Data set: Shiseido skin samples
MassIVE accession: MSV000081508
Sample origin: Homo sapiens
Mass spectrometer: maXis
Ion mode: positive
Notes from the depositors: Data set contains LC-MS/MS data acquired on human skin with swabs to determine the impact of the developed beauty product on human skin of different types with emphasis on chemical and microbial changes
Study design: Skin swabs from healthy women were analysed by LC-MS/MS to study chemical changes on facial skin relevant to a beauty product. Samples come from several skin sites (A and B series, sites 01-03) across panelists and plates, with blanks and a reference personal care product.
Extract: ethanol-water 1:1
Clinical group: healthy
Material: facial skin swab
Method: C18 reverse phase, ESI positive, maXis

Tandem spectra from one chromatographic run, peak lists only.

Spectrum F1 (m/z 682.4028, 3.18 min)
147.0492   100
183.0797   31
191.0748   45
376.8892   32
393.6714   34
551.0676   32
585.3289   30
629.3674   31
630.3624   30
682.3958   63

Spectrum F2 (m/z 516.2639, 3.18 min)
87.0426   20
133.0858   18
195.1255   17
238.0894   16
261.1402   13
370.8488   13
513.2498   46
513.7637   30
514.2526   22
516.2635   100

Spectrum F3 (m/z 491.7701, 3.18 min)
109.0269   63
262.1370   68
291.0702   69
305.1560   84
327.2006   80
350.1818   70
435.2265   100
444.0811   65
446.8638   99
469.2264   76

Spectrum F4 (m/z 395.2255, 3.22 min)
89.0606   87
133.0865   100
166.0891   26
177.1120   38
188.1033   28
210.1139   14
221.1377   16
232.1270   12
283.1760   30
395.2230   21

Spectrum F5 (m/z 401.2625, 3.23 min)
89.0597   100
221.1387   49
222.0224   49
232.1364   49
243.1484   56
277.1016   50
328.1609   52
368.8992   50
381.6859   51
395.2155   68

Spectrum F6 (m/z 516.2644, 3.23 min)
217.1115   18
261.1289   21
349.1824   19
365.1630   18
498.4980   23
507.4953   51
513.2615   20
513.7546   21
514.2671   20
516.2611   100

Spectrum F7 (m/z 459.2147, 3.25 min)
189.0422   12
207.0549   14
233.0692   23
251.0798   20
277.0957   15
392.1875   9
425.2234   34
425.7235   19
436.2118   100
436.7162   35

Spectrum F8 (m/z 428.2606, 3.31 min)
89.0831   79
133.1205   100
134.1250   8
155.1400   13
164.1480   8
177.1584   67
199.1790   15
221.1968   17
283.2492   10
327.2845   10

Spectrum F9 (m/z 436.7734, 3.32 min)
89.0836   74
133.1213   100
166.1337   14
177.1581   67
188.1520   14
210.1716   11
221.1959   27
239.2118   11
283.2496   12
428.3759   12

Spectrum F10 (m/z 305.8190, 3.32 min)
154.1139   68
175.1097   71
207.1094   81
218.1615   73
233.1313   80
251.1468   96
259.0595   100
264.0695   83
265.7372   75
288.9787   71

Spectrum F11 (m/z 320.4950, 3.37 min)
89.0836   55
115.0762   47
207.1042   59
218.1538   83
233.1304   58
240.1749   90
250.7859   47
277.1728   100
285.2200   46
293.2173   50

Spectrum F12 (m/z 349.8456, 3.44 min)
89.0608   8
133.0884   7
189.0454   8
218.0964   9
233.0710   15
251.0813   9
262.1248   6
277.0953   12
284.1367   6
349.8467   100

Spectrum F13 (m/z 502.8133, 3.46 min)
89.0590   67
102.0633   10
133.0864   100
134.0911   19
177.1141   47
199.1278   13
221.1372   20
265.1653   11
283.1776   20
502.8065   11

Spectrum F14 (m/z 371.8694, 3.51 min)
89.0599   47
133.0869   100
174.0761   19
177.1145   46
189.0435   19
218.1005   25
233.0658   19
240.1106   17
277.0969   27
283.1723   21

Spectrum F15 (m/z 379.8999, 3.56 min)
89.0602   76
133.0853   100
166.0906   13
175.1229   13
177.1147   64
221.1387   24
265.1631   16
283.1771   21
305.1555   16
327.1981   30

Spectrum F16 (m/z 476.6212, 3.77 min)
87.0473   16
89.0586   55
133.0862   100
177.1109   27
210.1163   15
283.1736   17
283.1979   16
383.7789   20
417.1245   16
458.2198   18

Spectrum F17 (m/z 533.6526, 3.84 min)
87.0421   19
89.0589   42
133.0862   100
134.0900   18
155.0983   11
164.1033   14
175.0988   18
177.1125   70
221.1389   13
283.1786   23

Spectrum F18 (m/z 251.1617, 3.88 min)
146.1259   5
195.0678   4
198.9335   3
207.1385   4
209.1524   3
216.9393   7
227.9641   3
229.9940   4
234.9509   32
251.1619   100

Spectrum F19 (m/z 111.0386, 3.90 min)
79.0193   41
79.0389   8
79.1282   6
88.5223   34
90.5247   44
98.5117   43
98.9649   9
99.2271   7
99.5314   100

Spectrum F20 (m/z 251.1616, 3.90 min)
117.0921   13
133.0643   11
151.9759   11
201.9282   15
215.0613   16
215.9743   10
216.9358   12
233.1542   15
234.9523   16
251.1596   100

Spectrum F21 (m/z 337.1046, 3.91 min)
110.1065   25
173.0944   15
207.1432   14
248.0111   21
254.8698   19
257.0263   14
295.1492   26
302.1824   16
321.2360   13
337.1039   100

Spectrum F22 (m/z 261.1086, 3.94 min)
217.0366   86
221.1541   75
229.1021   81
236.9524   100
237.9560   67
240.1056   53
259.1174   34

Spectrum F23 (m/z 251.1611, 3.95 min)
102.1061   14
136.0069   13
198.0612   15
215.0380   19
216.9428   24
222.0766   28
234.9515   47
234.9971   12
245.9639   14
251.1602   100

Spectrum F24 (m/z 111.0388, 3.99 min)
74.9762   38
79.0192   24
87.0470   8
88.0219   100
97.0290   59
99.0142   36

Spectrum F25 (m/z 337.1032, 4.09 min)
123.1136   12
129.0758   16
161.0607   12
183.0785   12
269.9541   23
293.8922   15
309.9035   14
319.2902   21
335.1508   26
337.1057   100

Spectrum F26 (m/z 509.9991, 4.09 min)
133.0832   97
177.1124   58
237.1542   28
267.8902   28
283.1767   30
336.8977   33
459.4903   28
498.9837   30
507.5058   100
508.0013   33

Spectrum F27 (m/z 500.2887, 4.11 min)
103.0759   27
147.1002   28
239.1398   12
261.1108   34
261.1471   12
329.1192   11
368.8797   10
483.2324   12
497.2847   13
500.2839   100

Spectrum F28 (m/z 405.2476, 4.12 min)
103.0732   20
189.1174   34
217.1427   100
245.1343   22
295.9953   16
314.8362   22
320.8806   27
370.8780   19
387.2349   55
388.2337   18

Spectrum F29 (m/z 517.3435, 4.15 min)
103.0736   100
147.1002   76
149.1103   62
264.9878   60
275.0859   70
321.1297   65
350.8999   67
453.9437   69
498.4892   91
515.3003   62

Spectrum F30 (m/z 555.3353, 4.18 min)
89.0619   21
103.0758   100
131.0801   12
133.0872   19
147.0996   29
175.0993   17
177.1102   15
191.1314   14
431.0980   13
544.0306   12

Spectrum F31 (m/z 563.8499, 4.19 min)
89.0590   100
103.0741   57
133.0862   43
167.0712   34
173.0962   31
232.1288   38
262.1468   33
539.3160   36
560.8249   34
563.8448   93

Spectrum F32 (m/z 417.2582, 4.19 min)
103.0753   100
147.0818   57
147.0999   82
151.0887   59
180.1199   63
217.0806   53
271.1013   55
275.0528   61
284.8608   53
307.1282   53

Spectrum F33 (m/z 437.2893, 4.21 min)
103.0739   100
117.0909   87
133.0854   28
147.1015   62
188.0969   31
231.1380   26
253.1665   28
321.8259   26
335.1736   33
435.2724   55

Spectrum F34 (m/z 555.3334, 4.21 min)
117.0907   89
117.1044   48
133.0893   52
177.1169   100
251.0776   50
263.1421   61
341.8684   51
368.3069   45
531.4521   60
542.9629   56

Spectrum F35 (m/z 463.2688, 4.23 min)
103.0760   23
117.0918   12
166.0912   9
180.1242   11
268.1546   14
291.8984   11
350.8871   10
392.8283   10
461.2812   16
463.2703   100

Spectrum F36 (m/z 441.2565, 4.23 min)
89.0568   13
103.0724   14
117.0920   15
184.1194   18
319.1909   12
403.2460   12
414.8248   15
425.2028   12
430.3521   12
441.2588   100

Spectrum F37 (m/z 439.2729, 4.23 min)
103.0741   90
124.1186   81
177.1098   89
189.0328   100
195.0737   94
223.1530   86
236.1699   81
252.1804   81
318.8828   73
421.2082   76

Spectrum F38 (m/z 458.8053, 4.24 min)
103.0752   100
117.0896   50
147.0985   22
191.1354   29
196.0878   18
217.1238   19
234.1086   20
247.0892   20
259.1658   18
456.1529   19

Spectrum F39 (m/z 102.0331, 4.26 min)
79.0163   49
79.0739   3
84.9607   100
88.0239   39
88.1065   11
90.0232   17
97.0289   20

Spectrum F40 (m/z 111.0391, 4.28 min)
88.0081   5
88.0212   27
90.5252   22
91.0266   38
98.5134   100
99.5102   16
99.5318   65
108.5363   75

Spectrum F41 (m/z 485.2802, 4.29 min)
87.0441   15
103.0746   51
114.0642   16
117.0917   18
147.0932   18
216.1339   15
295.8331   15
335.2025   15
399.8031   18
485.2803   100

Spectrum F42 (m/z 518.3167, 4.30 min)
89.0612   35
103.0766   100
117.0909   48
133.0879   38
134.0930   23
147.1008   79
177.1120   56
498.4860   31
507.4927   29
516.5150   26

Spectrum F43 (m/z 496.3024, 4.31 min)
103.0732   38
117.0895   100
133.0884   48
147.1001   41
176.0271   33
202.1182   33
213.8802   29
216.1264   29
322.2718   29
484.1975   36

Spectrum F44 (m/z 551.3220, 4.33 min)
103.0759   20
125.0956   5
133.0865   11
147.1037   10
283.1715   4
548.3054   8
548.8427   17
549.3093   7
549.3492   13
551.3193   100

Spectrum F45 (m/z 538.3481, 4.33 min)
103.0756   100
117.0921   61
147.1005   30
161.1172   19
177.1118   48
180.1062   15
267.1753   27
327.2039   18
536.3220   27
536.8137   26

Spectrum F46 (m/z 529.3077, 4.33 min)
87.0460   21
89.0591   33
133.0847   22
134.0903   22
147.1006   48
507.4963   37
518.8939   21
526.7961   44
526.8322   29
529.3088   100

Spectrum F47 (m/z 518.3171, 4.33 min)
83.0483   27
103.0729   61
133.0846   55
177.1104   44
195.1158   26
315.1809   26
454.9345   28
498.5082   38
507.4946   100
515.2928   28

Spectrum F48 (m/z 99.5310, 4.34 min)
78.0022   54
79.0204   100
80.9926   46
88.0226   96
97.0294   65

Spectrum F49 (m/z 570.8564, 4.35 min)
89.0615   47
103.0755   100
129.0688   17
133.0871   19
147.1047   47
158.0944   18
161.1198   24
195.1165   23
415.2553   15
570.8510   57

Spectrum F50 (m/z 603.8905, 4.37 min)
103.0759   100
113.0607   23
117.0923   27
133.0868   62
147.1025   70
161.1168   37
173.0981   23
177.1117   49
191.1280   23
602.3483   24

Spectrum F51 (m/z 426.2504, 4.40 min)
89.0594   28
103.0749   20
117.0901   25
133.0851   20
133.0984   19
161.1162   25
306.2027   17
423.7462   14
424.2965   14
426.2510   100

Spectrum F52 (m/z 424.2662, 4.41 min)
103.0731   100
117.0918   64
133.0852   53
142.0886   45
147.1021   70
177.1160   82
180.1042   67
257.1301   52
357.8750   53
377.2114   70

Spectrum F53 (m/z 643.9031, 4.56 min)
103.0755   100
117.0912   27
133.0846   17
147.0990   45
161.1159   25
177.1107   30
235.1581   57
267.1766   16
641.4056   20
643.9102   67

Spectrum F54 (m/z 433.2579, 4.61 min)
103.0753   12
117.0902   11
133.0835   7
161.1150   10
166.1013   7
305.1559   7
308.8417   7
430.2541   6
430.7475   14
433.2590   100

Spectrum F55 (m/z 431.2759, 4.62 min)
89.0594   41
103.0759   100
117.0923   29
133.0857   43
147.1014   86
161.1171   27
191.1333   22
199.0942   22
249.1674   18
429.2675   17

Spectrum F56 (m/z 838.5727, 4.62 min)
101.0586   6
103.0718   6
117.0906   7
133.0871   9
175.1315   5
283.1776   6
623.3780   7
676.5324   5
827.9257   7
838.5762   100

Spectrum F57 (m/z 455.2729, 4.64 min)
89.0602   7
103.0753   27
117.0921   21
133.0885   10
147.1003   9
177.1092   9
452.7702   15
453.2329   7
453.2684   7
455.2731   100

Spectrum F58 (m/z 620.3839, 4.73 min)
87.0820   28
89.0597   31
103.0753   100
117.0909   91
133.0847   41
147.0988   48
161.1166   54
177.1122   45
191.1278   38
224.1294   29

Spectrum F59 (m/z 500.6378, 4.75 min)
87.0425   18
103.0757   100
117.0900   18
133.0885   39
161.1168   34
175.1352   18
177.1118   48
199.0924   32
279.1570   20
341.2092   19

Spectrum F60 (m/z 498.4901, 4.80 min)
107.0880   42
147.1042   100
161.1170   59
195.1209   44
255.1519   51
327.1118   54
466.8476   44
477.4727   47
496.7827   55
498.4963   48

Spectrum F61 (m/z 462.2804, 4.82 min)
103.0742   31
117.0978   10
133.0869   10
147.1037   23
161.1151   11
191.1255   10
294.2456   9
435.2504   12
449.2785   10
462.2810   100

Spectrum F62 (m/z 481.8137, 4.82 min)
103.0749   100
117.0909   69
133.0864   26
147.1007   84
161.1183   21
191.1264   49
205.1445   27
337.2216   35
428.8625   21
431.2652   24

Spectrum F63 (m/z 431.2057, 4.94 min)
103.0431   17
103.0744   16
133.0633   100
134.0682   24
145.0735   13
177.1118   19
228.1041   12
297.1310   52
332.7298   12
385.8564   14

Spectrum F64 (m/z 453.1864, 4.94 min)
263.1262   38
286.1099   34
333.1849   28
338.8958   29
344.8723   32
400.6851   29
433.8463   36
451.2551   39
451.2983   29
453.1883   100

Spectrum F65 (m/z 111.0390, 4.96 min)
91.0254   12
97.0113   100
99.0139   92

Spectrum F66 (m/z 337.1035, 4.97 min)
233.0886   10
236.0502   10
242.0957   20
245.0732   10
310.8843   9
326.9130   12
335.2161   12
335.3035   24
335.3578   9
337.1030   100

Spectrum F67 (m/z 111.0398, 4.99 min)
74.9741   35
87.0052   47
88.0214   100
89.0878   10
91.0284   37
97.0305   34

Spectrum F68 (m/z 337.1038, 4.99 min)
229.0694   12
245.0758   14
259.1096   13
261.1240   18
318.1959   11
319.9640   11
324.9018   14
326.1787   14
329.9028   12
337.1076   100

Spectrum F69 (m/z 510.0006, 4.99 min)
135.0845   31
147.1044   49
255.1493   32
256.8871   33
365.0505   31
456.9622   40
489.7838   34
498.4959   66
506.7378   38
507.4922   100

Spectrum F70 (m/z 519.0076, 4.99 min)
147.0993   32
169.0872   18
229.9173   21
243.1236   23
337.8056   21
431.9566   20
446.5049   24
460.5042   19
498.4903   36
507.4938   100

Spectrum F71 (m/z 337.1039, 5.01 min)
136.0537   26
230.9347   13
258.8887   13
274.0605   15
308.8980   14
319.1408   16
320.3475   14
327.8768   13
335.2171   39
337.1063   100

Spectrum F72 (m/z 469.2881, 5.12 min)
103.0749   11
131.1090   13
133.0844   11
199.0910   16
253.1529   12
271.1459   10
466.2950   7
466.7867   15
467.2850   11
469.2850   100

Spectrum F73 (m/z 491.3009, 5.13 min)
89.0599   14
103.0763   23
117.0957   7
147.1032   7
177.1069   8
209.1292   10
231.1434   7
488.2889   7
488.8113   7
491.3018   100

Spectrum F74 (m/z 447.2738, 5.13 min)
103.0769   24
117.0884   25
219.1572   9
271.9298   11
418.2260   10
427.0610   9
427.2202   9
444.7586   12
445.2646   9
447.2758   100

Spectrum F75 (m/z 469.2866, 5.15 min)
103.0755   27
117.0939   14
131.1070   10
147.0989   12
177.1155   12
239.1219   8
275.1680   10
371.6814   9
432.3613   10
469.2889   100

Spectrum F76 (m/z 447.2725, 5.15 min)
103.0757   37
117.0974   21
133.0875   19
147.0977   23
173.1245   17
235.8981   23
319.1933   18
444.7697   28
445.2761   20
447.2775   100

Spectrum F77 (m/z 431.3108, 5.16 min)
119.0886   20
133.0636   31
133.0822   30
135.0818   39
147.1035   25
254.2462   100
297.1290   21
297.1529   21
415.2139   39
431.3120   59

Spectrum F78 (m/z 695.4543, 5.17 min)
87.0440   3
103.0745   4
117.0948   2
133.0858   6
177.1153   4
239.1491   3
557.9998   2
692.9813   2
693.9476   6
695.4528   100

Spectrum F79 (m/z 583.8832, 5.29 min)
103.0750   100
117.0906   85
131.1057   36
133.0827   16
147.1012   42
161.1185   27
175.1348   18
205.1423   23
461.2768   15
583.8776   65

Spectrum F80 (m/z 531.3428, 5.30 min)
87.0786   14
103.0746   100
117.0910   49
131.1093   12
133.0855   30
147.1029   50
161.1183   31
177.1132   21
191.1283   22
529.7944   22

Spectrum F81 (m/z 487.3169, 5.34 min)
89.0594   28
103.0759   100
117.0901   71
131.1051   25
133.0848   62
147.1012   56
161.1167   31
177.1071   25
191.1289   31
487.3155   27

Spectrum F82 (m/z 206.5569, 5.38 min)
105.0332   100
120.0842   13
160.9901   23
162.0069   10
179.0006   63
188.0699   15
188.0959   15
188.9710   11
195.1137   20
197.0122   50

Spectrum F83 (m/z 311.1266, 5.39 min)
141.0731   7
142.9371   6
160.9829   5
227.0717   4
227.1390   5
253.2083   6
268.2664   15
293.3116   6
309.2094   5
311.1256   100

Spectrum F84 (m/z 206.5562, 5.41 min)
105.0336   100
106.0370   21
170.9630   14
195.0561   18
197.0150   24
204.0517   36

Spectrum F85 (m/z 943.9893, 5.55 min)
404.9784   4
575.7128   4
608.2977   4
639.5135   4
732.1550   5
798.4673   5
823.7616   4
826.0651   4
941.6199   5
943.9886   100

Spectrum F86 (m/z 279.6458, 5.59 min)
104.1067   37
124.9978   37
133.0667   22
181.0282   39
184.0697   100
202.9548   22
206.9147   25
234.0619   26
240.1017   95
251.9040   32

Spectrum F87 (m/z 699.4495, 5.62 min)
87.0783   27
89.0571   26
103.0763   61
117.0916   100
133.0859   39
147.1008   37
161.1159   50
175.1284   29
177.1118   35
697.3970   43

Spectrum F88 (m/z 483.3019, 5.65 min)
103.0751   14
133.0856   19
172.1067   11
216.1479   11
418.3814   13
446.8608   18
480.2873   21
480.5317   13
481.2874   23
483.3008   100

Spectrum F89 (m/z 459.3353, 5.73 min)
167.1133   8
230.1570   8
282.2782   27
284.2777   8
337.8137   9
353.0015   9
412.8246   10
424.8569   8
442.3881   7
459.3303   100

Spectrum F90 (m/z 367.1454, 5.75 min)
223.1397   19
225.1525   18
261.1700   15
269.1721   19
279.1807   20
287.1908   100
305.1983   35
323.2119   15
365.1649   14
367.1441   69

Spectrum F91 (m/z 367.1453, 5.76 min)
223.1366   12
241.1492   14
243.1631   18
261.1721   19
279.1841   11
287.1938   52
288.1878   14
305.1972   20
365.1675   11
367.1433   100

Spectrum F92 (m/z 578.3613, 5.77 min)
103.0776   8
117.0917   15
161.1164   10
420.2865   5
447.2576   5
505.2793   4
575.8509   6
575.8878   15
576.3663   8
578.3630   100

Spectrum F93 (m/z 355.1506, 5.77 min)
112.1198   7
127.0781   5
189.1626   7
227.2338   6
245.2228   6
297.2036   7
298.1311   8
335.1596   8
344.0308   7
355.1537   100

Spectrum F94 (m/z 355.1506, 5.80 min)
142.9407   9
154.9294   9
172.9550   8
245.2360   10
246.2327   8
261.2258   14
296.1199   10
297.2076   8
299.1416   8
355.1513   100

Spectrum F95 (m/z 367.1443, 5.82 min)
225.1517   56
241.1474   74
243.1596   63
259.1587   68
261.1780   36
265.9084   31
285.1685   31
287.1905   100
305.1978   85
367.1461   75

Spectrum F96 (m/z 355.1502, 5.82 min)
95.0912   10
119.0843   14
155.1435   12
245.2233   24
263.2412   15
273.8286   12
314.2923   11
339.2838   11
353.1989   17
355.1540   100

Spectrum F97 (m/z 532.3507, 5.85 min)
89.0600   83
103.0734   79
117.0903   69
180.1045   100
206.9405   73
219.1583   76
442.2325   78
498.4936   77
507.5139   72
530.3388   88

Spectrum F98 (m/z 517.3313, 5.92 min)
103.0776   6
111.0521   7
117.0972   6
213.1172   7
238.9820   7
293.1812   7
337.2733   7
507.5087   6
514.3334   6
517.3330   100

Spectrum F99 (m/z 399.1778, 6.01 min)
175.1105   6
227.2047   6
267.0748   7
284.1671   9
296.2906   20
319.2114   8
372.0105   7
397.2040   6
397.2971   17
399.1790   100

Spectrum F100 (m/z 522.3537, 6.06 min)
103.0765   11
131.1061   10
184.0766   9
323.2232   9
401.8569   11
420.3373   8
423.2818   10
479.1915   8
484.8023   9
522.3550   100
